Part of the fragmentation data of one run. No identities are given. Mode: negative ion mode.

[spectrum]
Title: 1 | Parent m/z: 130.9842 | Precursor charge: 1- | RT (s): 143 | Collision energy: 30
   mass/charge            int
-----------------------------
       102.989            100
        53.941             30
        41.038             30

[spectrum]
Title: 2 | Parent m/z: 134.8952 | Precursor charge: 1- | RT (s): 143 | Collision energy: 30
   mass/charge            int
-----------------------------
       134.895            100
        83.908              7
        75.836              6
        43.122              6

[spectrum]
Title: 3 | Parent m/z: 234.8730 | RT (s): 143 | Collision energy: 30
   mass/charge            int
-----------------------------
       234.873            100
       224.606             18
       150.224             16
       142.087             16
       100.210             16
        74.233             18
        65.536             17
        59.773             20

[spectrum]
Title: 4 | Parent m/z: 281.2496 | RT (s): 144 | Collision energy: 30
   mass/charge            int
-----------------------------
       281.250            100
       156.798             12

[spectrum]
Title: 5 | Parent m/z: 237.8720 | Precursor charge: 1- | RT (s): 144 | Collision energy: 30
   mass/charge            int
-----------------------------
       237.871            100
       228.615             19
       200.530             21
        72.252             19
        66.531             17
        57.860             17

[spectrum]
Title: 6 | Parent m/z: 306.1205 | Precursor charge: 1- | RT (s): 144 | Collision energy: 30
   mass/charge            int
-----------------------------
       130.985             92
       119.569             80
        71.007             82
        69.088            100
        60.326             72

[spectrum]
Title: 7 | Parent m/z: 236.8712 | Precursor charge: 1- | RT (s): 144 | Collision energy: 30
   mass/charge            int
-----------------------------
       236.872            100
       221.775             33
       218.964             33
       218.001             39

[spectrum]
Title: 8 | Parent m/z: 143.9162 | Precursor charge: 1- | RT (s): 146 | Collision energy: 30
   mass/charge            int
-----------------------------
       143.916             30
        99.926            100

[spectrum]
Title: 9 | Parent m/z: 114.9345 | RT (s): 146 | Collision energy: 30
   mass/charge            int
-----------------------------
       114.935            100
       102.989             19
       101.075             10
        86.994              9
        44.998             11

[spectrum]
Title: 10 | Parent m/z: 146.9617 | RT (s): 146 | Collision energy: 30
   mass/charge            int
-----------------------------
       118.967            100
       102.934             66
        54.953             48
        44.998             61

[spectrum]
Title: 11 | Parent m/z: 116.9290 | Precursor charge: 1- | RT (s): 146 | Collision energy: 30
   mass/charge            int
-----------------------------
       116.929            100
        99.926              2
        73.030              2

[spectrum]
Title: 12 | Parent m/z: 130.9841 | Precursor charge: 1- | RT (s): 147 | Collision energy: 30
   mass/charge            int
-----------------------------
       102.990            100
        58.956             29
        44.998             41

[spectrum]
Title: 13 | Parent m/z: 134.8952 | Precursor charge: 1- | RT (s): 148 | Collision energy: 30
   mass/charge            int
-----------------------------
       134.895            100
        95.009              6
        85.060              6

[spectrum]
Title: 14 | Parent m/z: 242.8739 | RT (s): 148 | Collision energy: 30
   mass/charge            int
-----------------------------
       242.874            100
        97.922             28
        86.190             27

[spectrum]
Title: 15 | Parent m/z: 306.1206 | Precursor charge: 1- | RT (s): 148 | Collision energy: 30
   mass/charge            int
-----------------------------
       245.215             58
       208.032             68
       158.980            100
        60.925             57

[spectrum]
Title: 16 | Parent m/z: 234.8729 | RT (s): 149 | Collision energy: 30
   mass/charge            int
-----------------------------
       234.874            100
       160.979             21
       108.083             22
        97.243             24
        77.640             21
        76.268             21
        72.707             25

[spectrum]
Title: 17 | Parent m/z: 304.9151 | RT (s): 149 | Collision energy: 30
   mass/charge            int
-----------------------------
       303.144             36
       174.957            100
       154.410             32
       146.962             37
        96.212             35

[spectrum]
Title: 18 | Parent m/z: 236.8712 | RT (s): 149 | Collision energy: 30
   mass/charge            int
-----------------------------
       236.873            100
       178.100             66
       123.082             55

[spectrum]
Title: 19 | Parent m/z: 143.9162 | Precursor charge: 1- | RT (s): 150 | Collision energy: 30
   mass/charge            int
-----------------------------
       143.916             30
        99.926            100

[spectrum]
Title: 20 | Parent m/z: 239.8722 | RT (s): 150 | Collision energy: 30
   mass/charge            int
-----------------------------
       239.872            100
       222.638             27
       192.474             27
        81.086             27
        70.438             28

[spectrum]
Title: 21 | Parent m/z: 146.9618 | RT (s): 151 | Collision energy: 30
   mass/charge            int
-----------------------------
       146.961             37
       118.967            100
       102.934             43
        99.114             35
        44.999             51

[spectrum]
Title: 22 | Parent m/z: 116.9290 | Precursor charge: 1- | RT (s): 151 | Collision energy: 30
   mass/charge            int
-----------------------------
       116.929            100
        99.926              2
        73.030              2

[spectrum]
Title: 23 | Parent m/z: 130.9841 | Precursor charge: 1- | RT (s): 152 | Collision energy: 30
   mass/charge            int
-----------------------------
       102.990            100
        73.030             32
        64.911             29
        44.987             32

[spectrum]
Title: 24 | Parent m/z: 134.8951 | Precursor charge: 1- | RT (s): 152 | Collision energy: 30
   mass/charge            int
-----------------------------
       134.895            100
       126.064              7
        88.103              8
        85.076              8
        64.907              7
        60.029              7

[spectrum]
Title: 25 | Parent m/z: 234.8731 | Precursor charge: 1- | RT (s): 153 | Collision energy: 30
   mass/charge            int
-----------------------------
       234.873            100
       227.861             16
       211.020             19
       176.114             17
       165.940             20
       164.794             17
       159.827             16
       159.033             15
       156.984             22
       153.825             19
       134.003             20
       116.846             19
       111.923             16
       104.083             21
       102.925             17
       101.877             20
        86.001             16
        85.991             16
        81.103             20
        80.891             18
        74.104             16
        68.027             15
        55.069             15
        52.934             14
        52.017             17
        51.034             20

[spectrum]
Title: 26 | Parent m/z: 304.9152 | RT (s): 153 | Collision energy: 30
   mass/charge            int
-----------------------------
       183.442             29
       183.183             29
       174.957            100
       146.962             49
       112.712             32
        85.798             31
        80.164             33
        71.118             35
        67.461             35

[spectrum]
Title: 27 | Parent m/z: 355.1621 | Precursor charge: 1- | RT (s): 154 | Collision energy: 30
   mass/charge            int
-----------------------------
       342.950            100
       271.093             96
       226.056             98
       223.792             84
        51.061             86

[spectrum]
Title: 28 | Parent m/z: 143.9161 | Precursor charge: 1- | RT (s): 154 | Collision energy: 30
   mass/charge            int
-----------------------------
       143.916             27
       100.926              4
        99.926            100

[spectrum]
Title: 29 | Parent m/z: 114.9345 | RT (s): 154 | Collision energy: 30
   mass/charge            int
-----------------------------
       114.934            100
       102.989             16
       101.931              9
        59.014              9

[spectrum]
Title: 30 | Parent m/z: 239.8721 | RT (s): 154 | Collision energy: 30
   mass/charge            int
-----------------------------
       239.873            100
       148.746             32
       138.259             29
       131.395             32
        97.755             28
        95.072             30
        73.206             32
        66.681             31
        53.547             30
        50.706             35

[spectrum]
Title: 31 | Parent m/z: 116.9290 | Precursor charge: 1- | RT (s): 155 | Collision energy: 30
   mass/charge            int
-----------------------------
       116.929            100
        99.926              2
        73.030              1

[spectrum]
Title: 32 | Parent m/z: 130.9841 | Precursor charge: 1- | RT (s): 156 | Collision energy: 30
   mass/charge            int
-----------------------------
       104.489             30
       102.989            100
        81.131             32
        81.085             35
        58.173             25
        49.801             26

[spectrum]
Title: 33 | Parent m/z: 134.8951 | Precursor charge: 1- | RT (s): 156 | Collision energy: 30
   mass/charge            int
-----------------------------
       134.895            100
       115.233              9
        98.640              7
        92.700              8
        46.590              8
        44.593              8
        43.303             10

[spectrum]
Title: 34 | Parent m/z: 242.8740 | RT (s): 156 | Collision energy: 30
   mass/charge            int
-----------------------------
       242.875            100
       165.451             41
       107.070             34
        78.851             30
        76.415             35
        50.347             40

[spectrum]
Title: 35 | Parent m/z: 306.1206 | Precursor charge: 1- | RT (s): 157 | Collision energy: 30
   mass/charge            int
-----------------------------
       267.306             95
       203.068             94
       145.061             87
        74.065            100

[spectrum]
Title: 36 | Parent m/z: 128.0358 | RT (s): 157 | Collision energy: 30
   mass/charge            int
-----------------------------
       128.036            100
        46.722             21

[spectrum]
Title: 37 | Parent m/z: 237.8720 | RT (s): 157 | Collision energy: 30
   mass/charge            int
-----------------------------
       237.873            100
       215.422             26
       139.072             28
       116.576             29
        93.319             28
        68.841             26
        63.533             31

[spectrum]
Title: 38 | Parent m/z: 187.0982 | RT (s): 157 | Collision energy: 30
   mass/charge            int
-----------------------------
       187.097            100
       125.098             89
       100.893             51
        51.784             55

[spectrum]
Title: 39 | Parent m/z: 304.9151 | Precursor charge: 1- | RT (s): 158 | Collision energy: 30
   mass/charge            int
-----------------------------
       291.311             32
       174.957            100
       146.961             53
       134.106             33
        94.872             29
        50.999             26

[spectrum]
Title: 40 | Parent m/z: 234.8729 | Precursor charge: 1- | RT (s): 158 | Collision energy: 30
   mass/charge            int
-----------------------------
       234.874            100
       150.762             28
       118.616             21
       102.249             22
        98.286             21
        63.682             21
        52.280             22
        51.964             25

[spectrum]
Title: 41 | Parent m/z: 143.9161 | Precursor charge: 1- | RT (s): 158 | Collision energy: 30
   mass/charge            int
-----------------------------
       143.916             29
        99.926            100

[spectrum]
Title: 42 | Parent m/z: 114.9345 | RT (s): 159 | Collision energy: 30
   mass/charge            int
-----------------------------
       114.935            100
       102.989             19
        47.946              8
        44.998             11

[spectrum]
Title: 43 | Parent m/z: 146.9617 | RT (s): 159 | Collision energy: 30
   mass/charge            int
-----------------------------
       118.967            100
       118.005             23
       102.934             34
        82.973             29
        44.999             44
        41.054             25

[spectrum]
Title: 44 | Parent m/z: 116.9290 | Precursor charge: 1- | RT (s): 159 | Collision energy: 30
   mass/charge            int
-----------------------------
       116.929            100
        99.926              2
        73.030              2

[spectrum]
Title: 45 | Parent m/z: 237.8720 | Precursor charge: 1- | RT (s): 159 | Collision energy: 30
   mass/charge            int
-----------------------------
       189.820            100
       162.542             91
        91.934             82
        79.516             86

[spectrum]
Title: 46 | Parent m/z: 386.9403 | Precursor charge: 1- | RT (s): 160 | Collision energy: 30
   mass/charge            int
-----------------------------
       290.394             69
       194.065             57
       158.979            100
        93.586             51
        60.664             57

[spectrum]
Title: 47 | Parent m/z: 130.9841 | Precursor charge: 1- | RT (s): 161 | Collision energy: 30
   mass/charge            int
-----------------------------
       102.989            100
        78.992             30
        73.030             38
        44.999             45

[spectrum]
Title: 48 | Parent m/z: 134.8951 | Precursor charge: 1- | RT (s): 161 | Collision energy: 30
   mass/charge            int
-----------------------------
       134.895            100
        54.461              8
        43.708              7
        40.716              8

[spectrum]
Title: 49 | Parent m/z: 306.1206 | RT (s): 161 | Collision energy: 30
   mass/charge            int
-----------------------------
       187.702            100
       107.784             92
        67.010             91
        65.581             90
        58.569             92

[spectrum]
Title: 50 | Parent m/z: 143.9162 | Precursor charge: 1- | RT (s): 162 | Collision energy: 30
   mass/charge            int
-----------------------------
       143.916             28
        99.926            100

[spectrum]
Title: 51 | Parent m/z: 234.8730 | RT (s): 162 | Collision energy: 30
   mass/charge            int
-----------------------------
       234.873            100
       156.480             20
        83.429             19

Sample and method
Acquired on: Thermo Orbitrap Exploris 120
Method: negative ion mode
Material: sterilized milk culture
Treatment: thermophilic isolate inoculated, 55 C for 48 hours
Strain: isolate BR2
Group: thermophile
Sample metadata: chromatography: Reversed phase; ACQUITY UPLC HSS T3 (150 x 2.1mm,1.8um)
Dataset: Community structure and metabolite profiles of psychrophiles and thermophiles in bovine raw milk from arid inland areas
